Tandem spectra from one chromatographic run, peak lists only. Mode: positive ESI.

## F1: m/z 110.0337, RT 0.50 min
50.0106 / 7
51.0207 / 56
53.0109 / 92
55.0160 / 100
55.9296 / 9
72.9350 / 15
80.0475 / 28
81.0433 / 6

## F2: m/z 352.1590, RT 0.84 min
53.0242 / 5
57.0209 / 12
67.0121 / 4
70.9971 / 15
82.0221 / 5
83.9340 / 5
92.0045 / 7
94.0206 / 10
94.0436 / 7
109.0262 / 5
119.0089 / 100
120.0107 / 9
133.0163 / 4
136.0309 / 80
137.0295 / 5
185.0388 / 5

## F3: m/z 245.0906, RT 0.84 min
51.0111 / 23
53.0265 / 4
55.0043 / 5
55.0418 / 7
55.9195 / 5
61.9976 / 5
63.0083 / 15
65.0240 / 89
66.0278 / 20
74.0032 / 7
76.0002 / 8
76.9425 / 5
77.0207 / 55
78.0240 / 23
80.0315 / 11
87.0018 / 8
89.0194 / 19
91.0342 / 100
92.0336 / 8
101.0144 / 6
103.0320 / 10
115.0306 / 12
116.0197 / 5
117.0274 / 6
129.0310 / 5
130.0322 / 9
131.0139 / 4
131.0317 / 5
140.0142 / 4
166.0260 / 4

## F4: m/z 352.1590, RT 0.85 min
55.0043 / 4
55.0161 / 8
57.0193 / 13
61.0159 / 6
67.0388 / 5
70.9959 / 10
77.0218 / 5
85.0144 / 5
92.0007 / 5
94.0192 / 19
103.0290 / 4
109.0273 / 15
116.0233 / 4
118.0303 / 4
119.0078 / 69
120.0146 / 10
120.0584 / 4
131.0291 / 4
136.0317 / 100
137.0345 / 13
151.0253 / 6
247.0397 / 6

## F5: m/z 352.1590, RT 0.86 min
57.0201 / 16
57.0572 / 8
65.0264 / 11
66.0197 / 5
67.0379 / 4
70.9983 / 6
88.0550 / 4
91.0319 / 4
92.0056 / 6
93.0340 / 5
94.0409 / 8
103.0343 / 4
109.0266 / 20
119.0098 / 100
120.0134 / 7
131.0185 / 6
134.0291 / 19
136.0328 / 50
137.0314 / 7
148.0277 / 6
155.8625 / 6

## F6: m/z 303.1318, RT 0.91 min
54.0145 / 16
55.0208 / 10
56.9213 / 5
57.0025 / 5
66.0231 / 5
67.0320 / 4
70.0448 / 4
77.0193 / 9
79.0283 / 4
81.0219 / 13
94.0445 / 5
103.0341 / 5
105.0332 / 5
113.0121 / 4
114.0200 / 8
115.0307 / 100
116.0344 / 6
127.0290 / 7
128.0280 / 4
140.0243 / 44
141.0311 / 12
141.0404 / 11
142.0393 / 5
154.0409 / 9
166.0349 / 6
167.0458 / 22
168.0442 / 16
169.0549 / 10
193.0512 / 14
195.0667 / 20
196.0657 / 5
205.0527 / 15
206.0618 / 9

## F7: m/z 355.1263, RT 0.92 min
52.9828 / 25
53.0208 / 18
65.0223 / 13
66.0259 / 11
67.9607 / 9
77.0172 / 63
78.0206 / 19
79.0328 / 35
80.0268 / 29
81.0371 / 29
82.0446 / 15
89.0172 / 9
94.0406 / 25
103.0351 / 14
104.0329 / 19
106.0409 / 52
107.0456 / 14
110.0385 / 9
115.0276 / 17
117.0309 / 11
123.0392 / 11
124.0512 / 31
130.0401 / 55
131.0225 / 14
134.0361 / 100
145.0518 / 16
148.9885 / 9
150.0375 / 14
158.0367 / 29
158.9855 / 10
164.9705 / 8
185.0630 / 9
217.0501 / 11
220.0518 / 10
235.0680 / 10
240.0625 / 12

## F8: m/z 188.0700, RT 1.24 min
50.0153 / 7
51.0249 / 17
52.0332 / 9
62.0175 / 7
63.0249 / 33
64.0325 / 15
65.0402 / 63
66.0412 / 13
68.0403 / 5
75.0244 / 18
76.0339 / 5
77.0397 / 7
78.0338 / 9
87.0242 / 5
88.0308 / 12
89.0412 / 80
90.0485 / 28
91.0560 / 13
102.0474 / 10
113.0450 / 10
114.0483 / 19
115.0579 / 100
116.0592 / 8
117.0589 / 6
140.0560 / 6
141.0617 / 6

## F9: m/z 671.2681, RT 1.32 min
55.0091 / 39
148.0574 / 53
159.0243 / 32
160.1022 / 34
166.0658 / 35
178.0209 / 35
197.0878 / 33
198.0851 / 61
221.0736 / 48
224.1040 / 41
252.0732 / 41
270.0961 / 70
451.1443 / 32
452.1577 / 39
465.1630 / 59
466.1661 / 46
477.1574 / 46
477.1766 / 44
478.1686 / 37
479.1400 / 100
479.1614 / 74
491.1724 / 80
492.1820 / 43
509.1406 / 51
522.1616 / 35
523.1741 / 38
524.1736 / 66
536.1683 / 49
538.1476 / 38
539.1508 / 53
550.1876 / 38
551.1691 / 64
552.1699 / 55
553.1667 / 65
611.1665 / 57
612.1738 / 73

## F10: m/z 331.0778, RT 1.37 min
55.0164 / 39
55.0513 / 64
65.0420 / 34
77.0374 / 100
93.0565 / 12
103.0538 / 39
115.0527 / 61
117.0601 / 7
127.0538 / 59
128.0705 / 17
130.0623 / 36
131.0458 / 17
131.0577 / 25
132.0730 / 5
133.0723 / 9
140.0546 / 24
141.0667 / 18
146.0553 / 23
146.0921 / 18
151.0496 / 26
154.0596 / 17
179.0763 / 19
203.0785 / 21
216.0676 / 25
235.1068 / 22

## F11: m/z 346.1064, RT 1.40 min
77.0309 / 34
99.0147 / 5
102.0372 / 6
104.0411 / 6
105.0236 / 12
120.0632 / 6
127.0437 / 11
130.0523 / 33
131.0566 / 7
143.0589 / 9
144.0575 / 6
153.0420 / 23
154.0483 / 34
201.0534 / 15
202.0578 / 55
203.0578 / 14
204.0688 / 5
213.0526 / 12
214.0484 / 6
215.0584 / 8
227.9801 / 5
228.0568 / 100
229.0651 / 30
230.0731 / 19
238.0391 / 8
240.0574 / 74
241.0664 / 83
242.0741 / 9
256.0487 / 41
257.0569 / 36
258.0615 / 11
268.0484 / 4
269.0562 / 8
285.0492 / 4

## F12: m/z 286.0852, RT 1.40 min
51.0172 / 18
56.9741 / 39
77.0309 / 88
83.9809 / 81
89.0290 / 16
91.0432 / 15
101.0313 / 15
111.9773 / 11
116.0479 / 10
126.0325 / 23
127.0436 / 44
128.0331 / 18
143.0446 / 11
151.0378 / 12
152.0406 / 16
153.0380 / 16
154.0507 / 30
163.0313 / 13
169.0740 / 10
177.0516 / 17
190.0411 / 13
200.0382 / 23
201.0494 / 62
202.0587 / 95
203.0457 / 12
213.0467 / 34
214.0471 / 21
227.0489 / 16
228.0571 / 50
229.0561 / 22
238.0402 / 11
239.0436 / 12
240.0551 / 100
241.0594 / 30
256.0516 / 27
257.0544 / 16

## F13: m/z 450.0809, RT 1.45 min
55.0037 / 15
55.0404 / 20
65.0234 / 18
72.0598 / 19
77.0192 / 22
85.0051 / 18
105.0069 / 45
115.0262 / 37
131.0085 / 10
132.0051 / 14
137.0024 / 20
166.0371 / 11
167.0224 / 11
177.0229 / 14
178.0183 / 13
190.0189 / 16
191.0224 / 17
192.0322 / 22
203.0276 / 19
204.0322 / 36
207.0490 / 12
218.0035 / 15
219.0069 / 16
220.0185 / 100
221.0186 / 33
231.0087 / 21
232.0179 / 27
233.0192 / 21
245.9915 / 11
248.0046 / 54
249.0141 / 19
258.9922 / 11
260.0015 / 24
275.9939 / 68
276.9993 / 14
287.9884 / 22

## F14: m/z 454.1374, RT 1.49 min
55.0057 / 23
70.0470 / 25
77.0202 / 39
92.0252 / 50
115.0252 / 23
120.0156 / 30
120.0247 / 23
128.0196 / 30
144.0084 / 26
154.0301 / 25
160.0070 / 22
167.0160 / 25
170.0197 / 22
215.0256 / 31
242.0231 / 22
243.0306 / 20
255.0253 / 26
269.0277 / 30
270.0424 / 28
271.0215 / 23
304.0147 / 19
314.0181 / 22
318.0278 / 21
321.0258 / 38
330.0201 / 100
331.0269 / 42
332.0399 / 20
344.0308 / 78
345.0428 / 27
346.0168 / 44
346.0408 / 33
347.0223 / 30
347.0637 / 20
356.0326 / 31
372.0212 / 23
374.0361 / 21

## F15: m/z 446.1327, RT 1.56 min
65.0393 / 33
77.0380 / 100
90.0312 / 12
92.0485 / 63
93.0315 / 18
102.0320 / 61
104.0491 / 17
105.0333 / 19
116.0466 / 33
117.0556 / 15
119.0342 / 31
120.0445 / 29
121.0267 / 13
130.0293 / 44
132.0443 / 51
146.0196 / 29
148.0384 / 12
165.0682 / 18
173.0574 / 12
179.0723 / 17
180.0773 / 29
190.0631 / 46
206.0801 / 18
215.0634 / 16
216.0642 / 25
217.0707 / 42
219.0917 / 23
221.0714 / 12
234.0777 / 13
235.0836 / 38
236.0793 / 12
245.0660 / 29
246.0808 / 11
251.0649 / 12
262.0743 / 25
263.0733 / 34

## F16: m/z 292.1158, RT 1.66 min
51.0173 / 42
53.0337 / 15
55.0104 / 20
55.0478 / 23
63.0143 / 15
65.0294 / 61
76.0205 / 10
77.0296 / 100
78.0271 / 28
79.0457 / 22
89.0300 / 22
90.0309 / 20
91.0428 / 53
92.0391 / 17
101.0260 / 23
104.0385 / 47
105.0188 / 15
115.0422 / 20
116.0374 / 10
117.0479 / 24
118.0515 / 16
127.0276 / 9
128.0494 / 12
130.0526 / 10
134.0414 / 9
140.0337 / 44
143.0514 / 10
149.0132 / 14
164.0330 / 13
165.0500 / 62
176.0090 / 9
177.0401 / 15
190.0424 / 11
192.0548 / 11
193.0299 / 9
205.0485 / 16

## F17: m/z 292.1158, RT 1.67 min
50.0077 / 21
51.0180 / 43
55.0115 / 22
55.0465 / 90
57.0240 / 23
59.0425 / 21
65.0296 / 100
67.0465 / 22
76.0099 / 23
77.0290 / 90
78.0339 / 31
79.0318 / 22
79.0461 / 33
80.0411 / 37
89.0289 / 48
90.0326 / 34
91.0426 / 33
92.0375 / 56
93.0447 / 24
100.0054 / 19
102.0190 / 23
102.0312 / 32
103.0295 / 21
103.0417 / 21
104.0362 / 66
114.0251 / 26
116.0357 / 25
117.0507 / 24
118.0583 / 42
127.0368 / 27
140.0318 / 77
144.0648 / 25
151.0325 / 21
165.0471 / 67
190.0393 / 20
191.0656 / 31

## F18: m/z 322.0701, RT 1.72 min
51.0183 / 28
65.0313 / 15
75.0152 / 6
77.0303 / 100
78.0338 / 13
89.0287 / 49
90.0311 / 7
92.0376 / 8
93.0233 / 7
101.0272 / 58
102.0236 / 10
105.0216 / 9
116.0391 / 29
121.0163 / 10
128.0352 / 35
139.0389 / 11
143.0326 / 6
144.0261 / 18
151.0345 / 13
152.0291 / 7
163.0338 / 6
165.0514 / 46
166.0500 / 6
167.0396 / 14
172.0193 / 9
173.0223 / 6
176.0375 / 6
177.0378 / 7
190.0412 / 18
191.0529 / 26
192.0593 / 7
195.0256 / 6
201.0306 / 10
202.0339 / 6
219.0431 / 9
224.0253 / 13

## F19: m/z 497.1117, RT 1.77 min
59.0491 / 8
77.0374 / 21
78.0410 / 5
105.0319 / 80
113.0367 / 6
116.0582 / 6
132.0454 / 5
168.0650 / 16
169.0748 / 64
178.1169 / 6
189.0684 / 100
190.0696 / 14
201.0675 / 7
217.0640 / 77
218.0633 / 18
219.0713 / 4
222.9934 / 5
245.0590 / 25
246.0586 / 7
273.0531 / 34
274.0569 / 12
423.1149 / 4

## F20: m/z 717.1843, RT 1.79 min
87.0343 / 9
310.0414 / 8
422.0553 / 8
467.0701 / 10
525.0676 / 14
526.0721 / 74
527.0741 / 52
528.0675 / 65
529.0731 / 17
530.0644 / 8
539.0837 / 18
540.0762 / 14
541.0754 / 29
542.0734 / 9
543.0703 / 10
567.0725 / 9
569.0550 / 8
572.0400 / 8
583.0710 / 12
584.0713 / 17
585.0776 / 100
586.0807 / 37
587.0737 / 63
588.0725 / 41
589.0732 / 6
598.0866 / 35
599.0885 / 26
600.0839 / 70
601.0837 / 31
602.0777 / 22
644.0783 / 7
645.0730 / 14
657.0845 / 13
658.0881 / 9
659.0914 / 13
660.0875 / 10

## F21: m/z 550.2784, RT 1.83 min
57.0308 / 19
69.0738 / 19
70.0633 / 44
81.0689 / 33
105.0695 / 26
127.0528 / 26
130.0327 / 38
130.0663 / 29
132.0419 / 27
159.0437 / 32
159.0959 / 25
167.0565 / 100
180.0811 / 22
182.0882 / 34
189.0677 / 26
195.0579 / 21
203.0776 / 28
250.0373 / 23
253.0690 / 25
255.0721 / 24
261.1006 / 26
266.1043 / 23
287.0627 / 20
302.0735 / 31
303.0800 / 21
309.1054 / 38
310.1029 / 20
311.0958 / 25
328.0851 / 19
329.1147 / 19
356.1233 / 21
357.1196 / 23
362.1054 / 27
368.1353 / 20
375.1533 / 19
385.1221 / 21

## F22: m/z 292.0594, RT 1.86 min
51.0174 / 26
63.0152 / 11
76.0221 / 9
77.0302 / 100
78.0328 / 8
89.0289 / 25
102.0204 / 7
105.0226 / 13
132.0280 / 9
137.0215 / 5
140.0352 / 6
151.0388 / 10
152.0452 / 19
163.0365 / 17
164.0429 / 12
165.0522 / 15
179.0502 / 5
190.0422 / 13
191.0555 / 7

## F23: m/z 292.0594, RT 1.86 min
51.0164 / 15
63.0158 / 13
65.0294 / 5
76.0203 / 7
77.0296 / 100
78.0324 / 16
89.0277 / 25
90.0315 / 5
90.0403 / 5
105.0220 / 7
139.0399 / 5
152.0438 / 7
153.0489 / 6
163.0326 / 14
164.0385 / 9
165.0484 / 13
178.0445 / 5
180.0588 / 5
190.0413 / 8

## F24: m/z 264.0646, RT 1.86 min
50.0096 / 4
51.0166 / 27
52.0246 / 5
53.0359 / 5
63.0155 / 6
65.0304 / 16
76.0216 / 7
77.0289 / 100
78.0348 / 5
89.0292 / 18
90.0366 / 5
92.0432 / 5
105.0199 / 18
113.0254 / 5
115.0394 / 8
116.0352 / 4
127.0400 / 5
137.0199 / 4
139.0358 / 12
140.0327 / 4
151.0342 / 4
152.0464 / 7
163.0354 / 14
164.0416 / 10
165.0494 / 10
166.0520 / 6
188.0264 / 7
189.0276 / 5
190.0418 / 8

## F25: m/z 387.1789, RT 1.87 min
51.0177 / 5
65.0308 / 7
77.0302 / 54
78.0342 / 6
79.0459 / 29
80.0511 / 7
91.0448 / 9
103.0417 / 26
105.0589 / 100
106.0615 / 10

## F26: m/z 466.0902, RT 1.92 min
76.0212 / 26
77.0284 / 100
102.0186 / 20
103.0433 / 32
104.0349 / 22
105.0219 / 91
106.0221 / 29
120.0264 / 21
130.0125 / 23
133.0107 / 47
134.0202 / 23
140.0268 / 20
144.0257 / 24
149.0044 / 36
151.0351 / 21
189.0477 / 80
214.0368 / 35
215.0449 / 24
216.0535 / 64
217.0390 / 25
263.0617 / 31
288.0441 / 27
289.0500 / 53
290.0635 / 92
291.0609 / 49
302.0609 / 34
303.0668 / 30
317.0446 / 23
318.0532 / 57
319.0699 / 31
329.0415 / 23
346.0479 / 68
347.0579 / 44
374.0306 / 26
375.0372 / 39
403.0326 / 22

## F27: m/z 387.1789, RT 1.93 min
77.0299 / 61
79.0454 / 41
91.0436 / 5
103.0427 / 18
105.0588 / 100
106.0608 / 10

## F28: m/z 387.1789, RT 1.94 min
69.0264 / 5
77.0299 / 54
79.0450 / 50
91.0452 / 9
93.0596 / 5
103.0425 / 15
105.0583 / 100
106.0602 / 11

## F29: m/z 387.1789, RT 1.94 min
77.0298 / 37
79.0458 / 44
91.0437 / 10
93.0578 / 4
103.0428 / 12
105.0583 / 100
106.0618 / 6

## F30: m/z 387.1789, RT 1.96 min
65.0305 / 5
77.0295 / 55
78.0342 / 4
79.0456 / 39
91.0462 / 9
93.0602 / 5
103.0429 / 16
105.0584 / 100
106.0626 / 8

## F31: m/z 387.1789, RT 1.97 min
77.0307 / 45
79.0458 / 54
91.0441 / 4
103.0433 / 21
105.0588 / 100
106.0603 / 14

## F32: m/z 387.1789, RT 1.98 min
51.0173 / 7
65.0347 / 4
77.0301 / 45
79.0450 / 26
91.0436 / 7
93.0598 / 4
103.0419 / 20
104.0469 / 5
105.0574 / 100
106.0598 / 11

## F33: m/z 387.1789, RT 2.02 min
51.0179 / 7
77.0294 / 43
79.0453 / 44
91.0448 / 4
103.0427 / 22
105.0578 / 100
106.0605 / 11

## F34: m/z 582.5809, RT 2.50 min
55.0641 / 6
57.0806 / 100
58.0799 / 5
67.0648 / 6
69.0811 / 9
70.0780 / 44
71.0975 / 29
81.0841 / 9
85.1155 / 14
88.0909 / 43
95.1003 / 13
102.0788 / 4
102.1074 / 10
106.1048 / 7

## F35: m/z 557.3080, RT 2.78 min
57.0313 / 39
57.0677 / 100
67.0514 / 25
71.0843 / 26
82.0756 / 51
130.0561 / 64
131.0458 / 13
149.1124 / 18
159.0455 / 100
165.0684 / 27
275.1613 / 38

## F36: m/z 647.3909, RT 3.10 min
57.0354 / 41
57.0655 / 23
69.0338 / 100
79.0516 / 42
82.0649 / 28
91.0532 / 36
101.0281 / 18
107.0871 / 34
119.0852 / 8
143.0575 / 18
207.0317 / 13
243.1081 / 12
291.0934 / 19
350.2295 / 15
448.3928 / 16

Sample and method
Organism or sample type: Antarctic bacteria
MS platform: Agilent QTOF
Medium: YES
Treatment: lipopolysaccharide (LPS)
Title: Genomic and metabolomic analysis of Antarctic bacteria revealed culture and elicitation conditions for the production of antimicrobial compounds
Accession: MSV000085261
